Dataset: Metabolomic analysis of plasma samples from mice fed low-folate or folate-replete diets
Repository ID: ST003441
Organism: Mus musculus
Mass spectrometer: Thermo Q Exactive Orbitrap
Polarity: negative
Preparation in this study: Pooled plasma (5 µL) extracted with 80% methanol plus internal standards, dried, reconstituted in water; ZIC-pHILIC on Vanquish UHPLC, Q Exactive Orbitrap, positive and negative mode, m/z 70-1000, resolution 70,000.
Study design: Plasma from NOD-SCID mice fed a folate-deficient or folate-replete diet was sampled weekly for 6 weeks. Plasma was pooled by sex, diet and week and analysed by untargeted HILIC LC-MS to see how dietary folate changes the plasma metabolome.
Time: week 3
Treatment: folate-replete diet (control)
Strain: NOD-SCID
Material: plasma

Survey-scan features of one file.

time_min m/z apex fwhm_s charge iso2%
7.57 317.113 5.9e4 8 - -
7.57 966.133 5.0e4 44 - -
7.57 215.141 3.6e4 13 - -
7.59 249.008 2.3e5 17 1 -
7.61 966.467 2.6e5 30 - -
7.61 381.204 4.7e4 39 - -
7.63 151.062 1.7e5 13 - -
7.63 386.183 4.2e4 50 - -
7.63 376.072 3.4e4 11 - -
7.65 966.355 1.9e5 32 - -
7.65 870.019 1.1e5 21 - -
7.65 966.245 1.0e5 26 - -
7.65 369.111 7.7e4 19 - -
7.65 258.015 5.6e4 19 - -
7.65 333.013 5.1e4 14 - -
7.65 159.030 4.5e4 18 - -
7.65 595.089 3.3e4 13 - -
7.67 966.578 3.0e5 29 - -
7.67 869.619 1.6e5 20 2 -
7.67 869.819 1.3e5 36 - -
7.67 271.094 6.4e4 19 - -
7.67 427.087 5.2e4 14 - -
7.67 461.978 4.9e4 17 - -
7.67 342.136 4.2e4 45 - -
7.67 219.172 3.8e4 18 - -
7.69 163.040 2.3e5 13 - -
7.69 405.105 2.1e5 13 1 -
7.69 966.800 1.7e5 18 - -
7.69 218.023 1.3e5 17 - -
7.69 967.023 1.2e5 25 - -
7.69 310.903 1.1e5 57 - -
7.69 594.212 1.0e5 12 1 65
7.69 870.219 8.0e4 13 - -
7.69 421.080 7.5e4 14 - -
7.69 870.319 6.3e4 15 - -
7.69 261.150 5.9e4 76 - -
7.69 269.000 5.3e4 17 - -
7.69 243.088 5.2e4 97 - -
7.69 431.107 4.9e4 14 - -
7.69 311.114 3.9e4 46 - -
7.71 287.125 2.6e5 17 1 -
7.71 401.183 2.1e5 14 - -
7.71 142.999 2.0e5 27 - -
7.71 403.178 1.4e5 12 - -
7.71 413.999 1.1e5 13 - -
7.71 119.050 1.0e5 13 - -
7.71 586.181 9.6e4 8 - -
7.71 413.137 5.1e4 20 - -
7.71 342.168 5.1e4 20 - -
7.71 442.037 4.4e4 15 - -
7.71 363.057 4.4e4 17 - -
7.71 228.050 3.7e4 15 - -
7.71 967.244 3.5e4 18 - -
7.71 330.997 3.5e4 15 - -
7.71 361.141 3.5e4 7 - -
7.71 608.162 3.2e4 6 - -
7.73 189.091 3.1e5 12 - -
7.73 212.076 2.9e5 18 - -
7.73 399.098 1.8e5 13 1 -
7.73 432.010 1.5e5 12 1 -
7.73 269.115 1.4e5 17 - -
7.73 217.120 1.0e5 11 - -
7.73 342.044 9.9e4 14 - -
7.73 229.072 6.4e4 90 - -
7.73 362.019 5.6e4 14 - -
7.73 372.095 4.8e4 17 - -
7.73 968.579 4.6e4 19 - -
7.73 370.870 4.5e4 56 - -
7.73 236.024 4.5e4 15 - -
7.73 280.237 4.4e4 167 - -
7.73 227.104 4.0e4 49 - -
7.73 336.022 3.6e4 15 - -
7.73 328.156 3.3e4 67 - -
7.75 242.042 2.3e5 20 - -
7.75 286.971 1.8e5 11 - -
7.75 415.132 1.2e5 14 - -
7.75 409.125 1.2e5 12 - -
7.75 155.002 8.9e4 12 - -
7.75 252.069 7.8e4 19 - -
7.75 180.074 7.0e4 11 - -
7.75 304.982 5.9e4 14 - -
7.75 392.147 5.1e4 11 - -
7.75 371.135 4.7e4 13 - -
7.75 384.000 4.4e4 17 - -
7.75 364.949 3.7e4 12 - -
7.75 94.978 3.5e4 90 - -
7.75 379.138 3.2e4 18 - -
7.77 966.689 2.2e5 25 - -
7.77 208.993 1.8e5 13 - -
7.77 119.035 1.4e5 17 - -
7.77 354.083 7.2e4 17 - -
7.77 604.239 6.7e4 13 - -
7.77 172.071 6.2e4 14 - -
7.77 253.020 4.7e4 15 - -
7.77 285.974 4.6e4 9 - -
7.77 968.357 4.3e4 18 - -
7.77 391.093 4.3e4 23 - -
7.77 207.997 3.9e4 12 - -
7.77 437.115 3.5e4 12 - -
7.77 440.873 3.4e4 59 - -
7.77 235.122 3.2e4 86 - -
7.79 869.719 1.5e5 25 - -
7.79 215.093 6.5e4 80 - -
7.79 152.036 3.6e4 158 - -
7.79 302.056 3.6e4 15 - -
7.80 360.124 1.4e5 29 1 -
7.80 112.988 3.7e4 45 - -
7.80 244.119 3.2e4 62 - -
7.82 869.919 1.6e5 19 - -
7.82 966.911 1.5e5 27 - -
7.82 308.013 7.2e4 21 - -
7.82 289.105 6.5e4 23 - -
7.82 217.109 6.5e4 14 - -
7.82 88.041 4.2e4 19 - -
7.84 351.200 4.4e4 11 - -
7.88 324.073 1.6e5 19 1 -
7.88 341.173 1.1e5 12 1 -
7.88 326.063 4.2e4 11 - -
7.88 363.155 3.8e4 11 - -
7.90 869.518 9.0e4 20 - -
7.90 159.078 5.8e4 14 - -
7.90 246.099 5.7e4 12 - -
7.90 304.081 4.3e4 12 - -
7.92 111.009 1.4e5 39 - -
7.92 216.088 1.0e5 13 - -
7.92 246.982 4.1e4 12 - -
7.94 222.099 2.4e5 11 1 -
7.94 160.098 4.9e4 12 - -
7.94 327.160 4.8e4 12 - -
7.96 158.119 7.4e4 11 - -
7.96 290.068 6.2e4 12 - -
7.96 225.039 4.2e4 7 - -
7.96 262.130 3.7e4 8 - -
7.98 140.072 1.2e5 134 - -
7.98 141.017 6.0e4 12 - -
7.98 283.069 3.9e4 16 - -
8.00 329.125 5.8e4 50 - -
8.02 173.046 7.3e4 143 - -
8.02 360.132 3.5e4 11 - -
8.04 225.089 3.7e4 18 - -
8.06 299.069 4.7e4 10 - -
8.06 132.067 3.4e4 18 - -
8.08 283.030 3.7e5 14 1 -
8.08 360.012 1.7e5 16 - -
8.08 313.068 1.7e5 13 1 -
8.08 242.115 1.3e5 18 - -
8.10 215.033 1.6e5 13 - -
8.10 366.110 1.3e5 12 - -
8.10 282.034 8.8e4 14 - -
8.10 205.053 3.5e4 14 - -
8.10 328.926 3.3e4 35 - -
8.12 113.025 1.6e5 19 - -
8.12 251.078 1.3e5 10 - -
8.12 301.105 7.6e4 11 - -
8.12 217.030 5.1e4 13 - -
8.12 203.093 3.4e4 24 - -
8.14 438.985 1.3e5 16 - -
8.14 137.987 7.4e4 14 - -
8.14 204.914 6.6e4 23 - -
8.14 148.991 5.5e4 13 - -
8.14 153.017 5.4e4 13 - -
8.14 206.950 3.3e4 32 - -
8.16 132.030 2.5e5 14 - -
8.16 342.120 1.7e5 11 - -
8.16 188.940 7.6e4 26 - -
8.16 114.020 6.0e4 19 - -
8.16 201.125 5.4e4 12 - -
8.16 177.077 4.7e4 12 - -
8.16 870.218 4.0e4 11 - -
8.16 380.863 3.7e4 21 - -
8.16 222.078 3.2e4 11 - -
8.18 220.083 1.8e5 10 - -
8.18 156.955 3.9e4 19 - -
8.18 352.148 3.6e4 13 - -
8.18 190.036 3.6e4 61 - -
8.20 146.083 7.2e4 24 - -
8.20 344.103 6.5e4 8 - -
8.20 276.055 6.1e4 11 - -
8.20 134.973 5.7e4 32 - -
8.20 312.012 4.3e4 32 - -
8.20 195.075 3.8e4 12 - -
8.20 377.143 3.3e4 33 - -
8.22 338.005 1.5e5 10 - -
8.22 175.062 1.4e5 12 - -
8.22 102.056 1.3e5 17 - -
8.22 358.881 6.7e4 32 - -
8.22 320.896 6.2e4 23 - -
8.22 325.115 4.1e4 12 - -
8.22 290.030 3.5e4 25 - -
8.24 206.047 1.1e5 36 - -
8.24 162.961 8.8e4 25 - -
8.24 386.973 6.8e4 10 - -
8.24 228.932 6.2e4 21 - -
8.24 204.031 4.8e4 13 - -
8.24 140.978 4.1e4 35 - -
8.24 170.053 4.0e4 7 - -
8.26 194.940 9.6e4 25 - -
8.26 206.031 4.6e4 33 - -
8.26 266.918 3.9e4 7 - -
8.26 231.088 3.3e4 81 - -
8.26 100.041 3.2e4 49 - -
8.28 287.053 3.0e5 12 1 -
8.28 111.020 1.3e5 13 - -
8.28 264.920 6.9e4 8 - -
8.28 359.099 5.8e4 13 - -
8.28 186.021 4.7e4 8 - -
8.28 869.516 4.6e4 12 - -
8.30 173.082 1.0e5 11 - -
8.30 90.971 8.3e4 96 - -
8.30 122.968 7.8e4 40 - -
8.30 254.016 7.4e4 38 - -
8.30 739.849 5.5e4 8 - -
8.30 396.972 5.4e4 6 - -
8.30 255.954 4.1e4 8 - -
8.30 390.982 3.4e4 17 - -
8.32 245.115 3.3e5 12 1 -
8.32 338.052 8.4e4 12 - -
8.32 214.073 6.9e4 11 - -
8.32 166.963 6.4e4 12 - -
8.32 967.021 5.6e4 5 - -
8.32 444.961 4.7e4 11 - -
8.32 341.147 3.8e4 13 - -
8.32 139.026 3.3e4 8 - -
8.34 182.032 1.6e5 11 - -
8.34 124.015 1.1e5 11 - -
8.34 887.721 7.5e4 8 - -
8.34 133.014 7.3e4 12 - -
8.34 152.996 7.1e4 9 - -
8.34 243.018 5.3e4 18 - -
8.34 228.088 4.8e4 14 - -
8.34 806.927 4.8e4 15 - -
8.34 400.092 4.5e4 11 - -
8.34 299.025 3.5e4 6 - -
8.36 168.019 3.6e5 12 - -
8.36 357.032 3.6e5 7 1 -
8.36 195.051 3.1e5 12 1 -
8.36 887.821 1.2e5 6 - -
8.36 807.110 1.1e5 12 - -
8.36 359.049 1.1e5 11 - -
8.36 249.782 8.2e4 6 - -
8.36 165.006 6.3e4 11 - -
8.36 448.932 5.0e4 8 - -
8.36 160.062 4.9e4 13 - -
8.36 251.781 4.4e4 6 - -
8.36 204.977 4.3e4 11 - -
8.36 183.016 3.3e4 8 - -
8.36 267.097 3.3e4 6 - -
8.38 211.002 1.8e5 8 - -
8.38 888.022 1.7e5 19 - -
8.38 807.565 1.0e5 14 - -
8.38 413.072 7.5e4 9 - -
8.38 378.110 7.2e4 9 - -
8.38 331.054 7.1e4 8 - -
8.38 187.062 6.2e4 145 - -
8.38 284.983 4.8e4 11 - -
8.38 191.057 4.6e4 18 - -
8.38 153.093 4.3e4 21 - -
8.38 294.968 3.8e4 7 - -
8.38 378.047 3.7e4 8 - -
8.38 379.030 3.6e4 6 - -
8.38 368.063 3.6e4 7 - -
8.40 167.852 2.9e5 8 - -
8.40 347.048 1.7e5 8 - -
8.40 167.015 1.6e5 12 - -
8.40 171.848 1.4e5 8 - -
8.40 267.748 1.3e5 7 - -
8.40 103.004 1.3e5 12 - -
8.40 149.046 9.5e4 15 - -
8.40 269.746 9.0e4 7 - -
8.40 327.058 8.7e4 20 - -
8.40 888.122 7.4e4 18 - -
8.40 369.030 7.0e4 8 - -
8.40 265.750 5.5e4 7 - -
8.40 333.070 5.5e4 6 - -
8.40 363.023 3.9e4 13 - -
8.40 167.033 3.7e4 11 - -
8.40 438.947 3.2e4 7 - -
8.42 303.059 3.8e5 8 1 -
8.42 163.025 2.3e5 11 - -
8.42 220.767 2.2e5 8 - -
8.42 334.992 1.9e5 12 - -
8.42 325.041 1.2e5 7 - -
8.42 179.019 1.1e5 11 - -
8.42 332.126 9.5e4 13 - -
8.42 352.656 8.7e4 11 - -
8.42 226.761 8.5e4 8 - -
8.42 308.996 7.6e4 11 - -
8.42 807.474 7.3e4 9 - -
8.42 350.657 6.8e4 9 - -
8.42 306.707 6.5e4 11 - -
8.42 354.655 6.4e4 9 - -
8.42 333.996 6.1e4 12 - -
8.42 888.522 5.5e4 9 - -
8.42 351.658 4.0e4 8 - -
8.42 166.994 3.6e4 167 - -
8.42 349.659 3.5e4 7 - -
8.44 316.982 3.8e5 11 1 -
8.44 125.900 3.5e5 9 - -
8.44 337.064 2.3e5 7 - -
8.44 97.004 2.3e5 12 - -
8.44 246.948 2.1e5 12 - -
8.44 368.125 1.7e5 9 - -
8.44 807.201 1.7e5 9 - -
8.44 322.083 1.6e5 11 - -
8.44 238.008 1.4e5 16 - -
8.44 127.898 1.3e5 11 - -
8.44 177.041 1.2e5 21 - -
8.44 167.030 9.5e4 17 - -
8.44 394.959 9.0e4 12 - -
8.44 315.985 8.5e4 11 - -
8.44 739.766 7.7e4 9 - -
8.44 986.803 7.1e4 7 - -
8.44 324.099 7.0e4 6 - -
8.44 308.707 6.9e4 13 - -
8.44 271.950 6.3e4 11 - -
8.44 888.321 6.1e4 26 - -
8.44 548.151 5.9e4 6 - -
8.44 888.223 5.8e4 12 - -
8.44 260.998 5.8e4 12 - -
8.44 299.013 5.3e4 6 - -
8.44 348.658 4.3e4 7 - -
8.44 277.006 4.0e4 5 - -
8.44 104.072 4.0e4 14 - -
8.44 307.708 3.7e4 9 - -
8.46 258.733 3.3e5 9 - -
8.46 181.072 3.1e5 12 - -
8.46 325.095 3.0e5 7 1 -
8.46 248.946 2.1e5 13 - -
8.46 259.732 1.7e5 6 - -
8.46 256.736 1.5e5 7 - -
8.46 315.056 1.3e5 7 - -
8.46 140.920 1.2e5 9 - -
8.46 142.918 1.2e5 12 - -
8.46 304.681 1.2e5 7 - -
8.46 293.049 9.7e4 5 - -
8.46 346.081 7.8e4 12 - -
8.46 157.012 7.6e4 8 - -
8.46 258.945 6.5e4 7 - -
8.46 262.996 5.8e4 9 - -
8.46 216.998 5.4e4 6 - -
8.46 260.943 5.3e4 8 - -
8.46 270.927 5.1e4 8 - -
8.46 304.708 4.9e4 11 - -
8.46 268.930 4.7e4 7 - -
8.46 219.012 4.3e4 11 - -
8.46 966.129 3.8e4 9 - -
8.48 260.731 3.7e5 8 - -
8.48 215.782 3.0e5 7 - -
8.48 278.057 3.0e5 7 1 33
8.48 211.787 2.1e5 8 - -
8.48 262.729 2.1e5 9 - -
8.48 257.734 1.6e5 6 - -
8.48 887.923 1.4e5 11 - -
8.48 257.820 1.0e5 6 - -
8.48 264.726 8.9e4 7 - -
8.48 217.779 8.7e4 6 - -
8.48 255.822 8.5e4 5 - -
8.48 302.683 8.4e4 7 - -
8.48 261.730 8.3e4 5 - -
8.48 238.936 7.2e4 6 - -
8.48 255.736 7.1e4 5 - -
8.48 236.938 5.3e4 7 - -
8.48 410.837 5.0e4 11 - -
8.48 346.118 4.6e4 5 - -
8.48 308.677 3.9e4 6 - -
8.48 189.041 3.4e4 47 - -
8.50 212.786 3.9e5 9 - -
8.50 218.779 3.3e5 9 - -
8.50 214.996 2.2e5 7 - -
8.50 192.989 1.5e5 7 - -
8.50 182.811 1.2e5 9 - -
8.50 807.292 9.5e4 16 - -
8.50 216.993 8.2e4 5 - -
8.50 306.679 7.5e4 7 - -
8.50 243.099 5.6e4 9 - -
8.50 986.580 5.3e4 9 - -
8.50 310.706 3.9e4 9 - -
8.50 224.980 3.5e4 7 - -
8.52 173.829 1.9e5 9 - -
8.52 344.147 1.4e5 9 1 -
8.52 220.776 9.7e4 9 - -
8.52 255.882 8.6e4 11 - -
8.52 253.884 7.4e4 9 - -
8.52 740.016 6.6e4 7 - -
8.52 224.013 5.8e4 8 - -
8.52 312.852 4.9e4 9 - -
8.52 194.986 4.8e4 6 - -
8.52 201.803 4.8e4 11 - -
8.52 194.997 4.4e4 12 - -
8.52 314.849 3.9e4 8 - -
8.52 288.993 3.4e4 9 - -
8.54 99.009 3.0e5 12 - -
8.54 236.963 2.0e5 11 - -
8.54 238.961 2.0e5 9 - -
8.54 239.116 1.5e5 11 - -
8.54 112.988 7.3e4 12 - -
8.54 408.839 5.6e4 11 - -
8.54 334.857 3.9e4 11 - -
8.54 338.958 3.7e4 8 - -
8.56 173.009 3.7e5 12 - -
